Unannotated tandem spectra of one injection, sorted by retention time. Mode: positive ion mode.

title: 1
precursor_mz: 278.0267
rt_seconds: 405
mz: [56.965,250.006,231.995,236.071,255.011,273.022,74.975,73.991,251.009,213.984,232.998]
rel: [100,54,49,13,13,6,5,5,4,4,3]

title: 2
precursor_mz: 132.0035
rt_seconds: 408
mz: [97.008,122.019,56.965,72.937,55.935,99.003,90.948,86.096,71.929,108.958,88.022,57.935,53.003,113.964,93.036,90.903,78.997,125.961]
rel: [100,60,46,34,34,34,33,27,12,12,12,11,9,5,5,5,5,3]

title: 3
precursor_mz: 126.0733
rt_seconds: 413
mz: [56.965,84.960,93.037,102.970,120.981,71.952,75.026,79.021]
rel: [100,76,42,24,12,10,6,4]

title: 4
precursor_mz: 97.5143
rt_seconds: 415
mz: [56.965,55.935,72.937,90.948]
rel: [100,18,14,6]

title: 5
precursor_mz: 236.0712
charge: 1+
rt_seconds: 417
mz: [56.965,231.995,236.072,73.991,166.089,87.969]
rel: [100,34,22,20,6,5]

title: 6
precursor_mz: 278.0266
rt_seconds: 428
mz: [56.965,250.006,231.995,236.071,255.011,273.021,213.984,73.991,74.975,237.074,251.008,149.023,232.998]
rel: [100,59,58,15,14,8,5,5,5,4,4,3,3]

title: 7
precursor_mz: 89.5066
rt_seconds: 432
mz: [56.965,55.935,72.937]
rel: [100,50,38]

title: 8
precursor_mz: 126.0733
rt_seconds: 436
mz: [56.965,84.960,102.970,93.037,120.981,71.952]
rel: [100,69,21,13,12,12]

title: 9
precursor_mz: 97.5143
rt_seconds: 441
mz: [56.965,55.935,72.937,90.948]
rel: [100,19,17,8]

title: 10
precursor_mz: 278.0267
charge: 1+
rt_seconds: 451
mz: [56.965,250.006,231.995,236.072,255.011,273.022,74.975,73.991,237.075,232.998,213.983,92.002]
rel: [100,54,52,16,10,8,4,4,4,4,4,3]

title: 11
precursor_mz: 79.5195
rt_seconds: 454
mz: [56.965,53.003,63.998,68.006,57.984,55.018,65.565,53.788]
rel: [100,19,5,4,4,4,3,3]

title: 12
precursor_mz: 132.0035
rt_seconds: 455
mz: [97.008,122.019,99.003,90.948,55.935,72.937,86.096,108.958,57.935,59.931,56.965,53.003,71.929,88.022,113.964,78.997,62.929,90.903,116.972,91.925]
rel: [100,63,41,40,32,29,23,14,13,10,10,6,6,6,5,5,5,5,4,4]

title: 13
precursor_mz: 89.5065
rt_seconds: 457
mz: [56.965,55.935,72.937,81.431,54.874]
rel: [100,45,26,4,3]

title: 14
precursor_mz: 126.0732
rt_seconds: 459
mz: [56.965,84.960,102.970,120.981,71.952,93.037]
rel: [100,65,23,12,10,7]

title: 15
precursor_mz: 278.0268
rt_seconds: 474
mz: [56.965,250.006,231.995,73.991,91.924,236.072,255.013,273.023]
rel: [100,54,49,12,6,6,6,3]

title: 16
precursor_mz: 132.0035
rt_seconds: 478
mz: [97.008,122.019,99.003,55.935,72.937,90.948,86.096,56.965,108.958,57.935,62.929,88.021,53.003,58.073,59.930,90.903,78.997,71.929,113.964,58.065,125.961,115.964,91.054]
rel: [100,67,41,36,29,27,21,15,14,13,12,11,11,10,6,6,6,5,5,4,4,4,3]

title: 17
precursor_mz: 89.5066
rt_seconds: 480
mz: [56.965,55.935,72.937,57.935,67.937]
rel: [100,37,31,5,4]

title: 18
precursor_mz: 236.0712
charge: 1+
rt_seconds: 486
mz: [56.965,231.995,73.991,68.004]
rel: [100,46,9,5]

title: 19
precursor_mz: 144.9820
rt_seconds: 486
mz: [62.929,97.008,122.019,56.965,121.966,84.960,88.076,102.970,120.981,99.080,78.997,99.004,57.935,60.045,71.952,55.935,103.956,53.002,71.049]
rel: [100,88,74,52,46,32,17,16,5,5,4,4,4,3,3,3,3,3,3]

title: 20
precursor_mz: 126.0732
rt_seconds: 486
mz: [56.965,84.960,102.970,120.981,71.952,93.036]
rel: [100,63,24,16,12,6]

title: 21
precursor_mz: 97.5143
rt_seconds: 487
mz: [56.965,55.935,72.937,91.925,90.947]
rel: [100,15,13,6,3]

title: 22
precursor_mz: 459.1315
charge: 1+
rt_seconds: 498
mz: [56.965,267.054,285.065,459.130,70.980,88.992,264.147,186.821,74.107]
rel: [100,57,49,42,28,9,7,7,6]

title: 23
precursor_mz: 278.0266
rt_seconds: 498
mz: [56.965,231.995,250.005,236.072,255.011,73.991]
rel: [100,48,42,13,11,4]

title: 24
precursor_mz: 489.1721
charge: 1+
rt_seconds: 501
mz: [56.965,443.141,190.953,425.130,172.943,484.168,213.969,195.959,407.119,444.144,466.157]
rel: [100,22,14,7,7,6,5,5,4,3,3]

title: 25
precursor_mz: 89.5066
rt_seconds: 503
mz: [56.965,55.935,72.937,57.935,54.034]
rel: [100,68,52,7,4]

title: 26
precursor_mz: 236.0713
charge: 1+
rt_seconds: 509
mz: [56.965,231.995,236.072,73.991,168.140,55.013]
rel: [100,31,10,9,7,5]

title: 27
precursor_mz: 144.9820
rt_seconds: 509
mz: [62.929,97.008,122.019,121.966,56.965,84.960,88.076,102.970,99.003,99.081,58.065,60.045,78.997,142.938,71.952]
rel: [100,78,69,42,39,29,13,7,4,4,4,4,4,3,3]

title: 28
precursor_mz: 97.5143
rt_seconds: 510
mz: [56.965,72.937,55.935,91.924,90.948]
rel: [100,22,19,11,6]

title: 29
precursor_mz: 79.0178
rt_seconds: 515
mz: [56.965,53.003,63.998,79.021,66.266,72.949,53.958]
rel: [100,13,10,8,5,5,5]

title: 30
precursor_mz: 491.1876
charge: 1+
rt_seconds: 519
mz: [56.965,190.953,445.154,172.943,213.969,195.958,427.144,486.186]
rel: [100,15,12,11,9,4,4,3]

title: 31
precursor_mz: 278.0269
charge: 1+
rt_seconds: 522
mz: [56.965,250.006,231.995,255.011,236.072,91.924,273.021]
rel: [100,53,45,9,8,5,4]

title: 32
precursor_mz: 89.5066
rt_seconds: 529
mz: [55.935,56.965,72.937,64.828]
rel: [100,99,61,5]

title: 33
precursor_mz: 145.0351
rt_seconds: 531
mz: [62.929,97.008,122.019,121.966,56.965,84.960,88.076,58.065,99.080,99.044,71.049,99.003,60.045]
rel: [100,79,61,40,32,16,12,4,4,4,4,4,3]

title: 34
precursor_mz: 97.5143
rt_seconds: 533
mz: [56.965,55.935,72.937,90.948]
rel: [100,17,11,3]

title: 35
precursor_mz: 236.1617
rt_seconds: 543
mz: [56.965,231.995,236.162,73.991,196.170,91.922,55.935,213.984,183.080]
rel: [100,28,27,7,6,5,5,5,3]

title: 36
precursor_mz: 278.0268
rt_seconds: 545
mz: [56.965,250.006,231.995,73.991,255.011,236.073,273.023,249.981,74.975,91.923]
rel: [100,50,47,11,11,10,5,4,3,3]

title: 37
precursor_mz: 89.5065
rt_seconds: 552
mz: [56.965,55.935,72.937,57.935,63.017,52.983]
rel: [100,91,63,11,4,4]

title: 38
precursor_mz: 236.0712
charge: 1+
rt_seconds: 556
mz: [56.965,231.995,236.071,73.991,112.848,221.827,127.952]
rel: [100,32,11,11,6,6,6]

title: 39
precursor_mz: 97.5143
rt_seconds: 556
mz: [56.965,55.935,72.937,90.948]
rel: [100,23,15,8]

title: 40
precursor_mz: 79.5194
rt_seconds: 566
mz: [56.965,53.003,63.998,62.746,53.917,76.629,60.398]
rel: [100,54,11,6,6,6,5]

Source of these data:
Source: Homo sapiens
Acquired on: Q Exactive
Material: plasma
Clinical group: first episode psychosis
Dataset: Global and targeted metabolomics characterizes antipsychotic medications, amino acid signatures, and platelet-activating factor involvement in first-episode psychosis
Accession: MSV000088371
